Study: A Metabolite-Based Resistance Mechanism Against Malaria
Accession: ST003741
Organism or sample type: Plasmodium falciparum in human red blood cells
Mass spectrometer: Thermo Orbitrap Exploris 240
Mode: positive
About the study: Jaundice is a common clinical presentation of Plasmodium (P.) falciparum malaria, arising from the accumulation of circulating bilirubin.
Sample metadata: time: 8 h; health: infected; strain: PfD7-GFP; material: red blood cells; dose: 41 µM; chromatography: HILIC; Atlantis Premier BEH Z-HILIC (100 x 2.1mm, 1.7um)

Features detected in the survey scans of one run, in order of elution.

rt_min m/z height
3.80 277.104 5.2e4
3.83 104.110 3.2e5
3.83 104.110 2.0e5
3.86 104.112 1.1e5
3.88 130.097 8.5e4
3.89 68.576 8.3e4
3.92 185.983 2.8e5
3.94 214.143 1.0e5
4.00 616.150 7.8e4
4.02 83.060 2.4e5
4.02 198.149 5.5e4
4.03 68.464 3.1e5
4.03 68.576 1.2e5
4.06 708.511 5.3e4
4.08 111.091 2.3e5
4.09 75.055 5.1e4
4.12 160.128 1.1e5
4.12 160.126 4.6e4
4.12 139.050 4.0e4
4.14 206.121 8.0e4
4.15 160.136 2.3e5
4.15 123.941 4.0e4
4.17 186.149 3.1e5
4.17 160.128 1.7e5
4.17 273.138 1.5e5
4.17 174.149 6.4e4
4.19 137.046 3.9e5
4.19 269.088 3.0e5
4.19 172.133 2.9e5
4.19 160.137 2.4e5
4.19 375.321 2.2e5
4.19 160.129 2.0e5
4.19 170.117 2.0e5
4.19 160.138 1.6e5
4.19 202.973 1.2e5
4.19 160.140 8.6e4
4.19 259.123 8.4e4
4.19 226.180 5.9e4
4.19 263.139 5.3e4
4.20 168.065 3.3e5
4.20 111.091 2.3e5
4.20 194.117 1.9e5
4.20 188.128 1.3e5
4.20 203.971 1.1e5
4.20 388.317 7.0e4
4.20 228.098 6.7e4
4.20 127.072 6.6e4
4.20 313.125 5.4e4
4.22 195.122 4.4e5
4.22 101.060 4.0e5
4.22 374.301 3.1e5
4.22 118.086 2.6e5
4.22 201.975 2.5e5
4.22 83.060 2.4e5
4.22 112.050 1.4e5
4.22 291.070 1.1e5
4.22 307.044 9.9e4
4.22 697.210 7.0e4
4.22 272.233 5.5e4
4.22 649.149 5.4e4
4.22 416.373 4.5e4
4.23 616.190 1.1e5
4.23 146.980 9.2e4
4.23 342.311 4.3e4
4.23 187.152 4.1e4
4.25 393.339 1.5e5
4.25 150.055 9.1e4
4.25 107.967 5.2e4
4.25 654.129 4.6e4
4.25 198.978 3.9e4
4.26 287.154 9.4e4
4.28 184.985 2.9e5
4.29 130.159 2.9e5
4.29 160.129 1.9e5
4.29 160.129 1.1e5
4.29 160.141 4.1e4
4.31 83.060 2.2e5
4.31 90.091 2.0e5
4.31 350.326 7.2e4
4.43 134.081 7.6e4
4.46 184.985 3.9e5
4.46 130.159 2.6e5
4.48 134.117 3.9e4
4.50 83.060 2.3e5
4.51 111.091 2.5e5
4.53 98.071 4.9e4
4.56 171.149 2.9e5
4.56 184.108 5.4e4
4.57 132.102 4.7e5
4.57 707.490 6.5e4
4.57 442.265 5.5e4
4.60 260.124 7.8e4
4.60 616.150 6.1e4
4.62 365.127 9.2e4
4.62 456.245 6.4e4
4.65 111.055 4.4e4
4.67 185.983 3.3e5
4.68 172.133 2.5e5
4.68 706.219 2.2e5
4.68 194.117 1.6e5
4.68 684.163 1.5e5
4.68 198.160 5.9e4
4.70 184.985 3.8e5
4.70 173.109 1.5e5
4.71 83.060 2.2e5
4.71 660.213 1.5e5
4.71 382.179 4.7e4
4.71 749.250 4.1e4
4.71 419.213 3.8e4
4.73 166.081 1.0e5
4.73 726.174 7.3e4
4.73 341.243 5.4e4
4.74 68.576 1.0e5
4.74 685.166 6.1e4
4.74 127.123 5.8e4
4.74 707.239 5.8e4
4.76 246.090 4.5e5
4.76 68.464 3.6e5
4.76 174.038 2.9e5
4.76 742.148 4.2e4
4.76 748.229 4.0e4
4.77 226.996 4.1e4
4.77 202.180 3.8e4
4.79 184.144 5.6e4
4.79 758.299 4.3e4
4.80 616.143 6.8e4
4.80 281.149 4.3e4
4.80 578.227 4.0e4
4.84 104.107 2.3e5
4.84 166.081 1.9e5
4.84 166.080 8.6e4
4.84 284.046 5.1e4
4.84 166.077 4.2e4
4.85 173.109 3.1e5
4.85 172.109 1.5e5
4.85 132.099 1.2e5
4.85 268.011 1.1e5
4.85 125.097 5.4e4
4.85 388.317 3.8e4
4.87 185.983 3.8e5
4.87 803.236 7.8e4
4.87 325.088 6.8e4
4.87 681.483 5.3e4
4.87 353.207 4.6e4
4.87 496.346 4.2e4
4.87 169.097 4.2e4
4.88 787.275 4.6e5
4.88 76.039 3.6e5
4.88 809.256 4.1e4
4.88 354.311 4.0e4
4.90 783.261 2.2e5
4.90 302.117 1.9e5
4.90 172.101 9.4e4
4.90 409.066 6.3e4
4.90 367.143 4.8e4
4.90 325.248 4.1e4
4.90 394.102 4.0e4
4.91 149.060 2.4e5
4.91 196.094 2.1e5
4.91 204.116 1.4e5
4.91 495.342 1.1e5
4.91 767.225 5.3e4
4.91 210.110 4.5e4
4.91 558.183 4.1e4
4.91 207.112 4.1e4
4.93 195.122 3.5e5
4.93 788.278 2.1e5
4.93 779.259 1.2e5
4.93 155.080 9.3e4
4.93 269.009 6.4e4
4.93 616.208 5.7e4
4.93 410.064 4.3e4
4.93 804.239 4.3e4
4.94 158.117 1.7e5
4.94 167.083 1.3e5
4.94 173.103 5.0e4
4.94 464.357 4.5e4
4.94 336.170 4.4e4
4.94 425.040 4.3e4
4.94 552.163 3.9e4
4.96 171.103 4.5e5
4.96 131.049 1.4e5
4.96 103.054 8.9e4
4.96 125.097 6.1e4
4.96 204.112 4.9e4
4.96 210.050 4.8e4
4.96 196.106 4.6e4
4.96 191.009 4.0e4
4.97 132.098 2.8e5
4.97 387.084 8.1e4
4.97 282.181 8.0e4
4.99 137.071 1.1e5
4.99 388.082 6.6e4
5.01 166.091 2.0e5
5.01 106.086 1.4e5
5.01 190.086 1.3e5
5.01 315.075 1.1e5
5.01 353.100 1.0e5
5.01 393.105 5.3e4
5.01 270.007 4.3e4
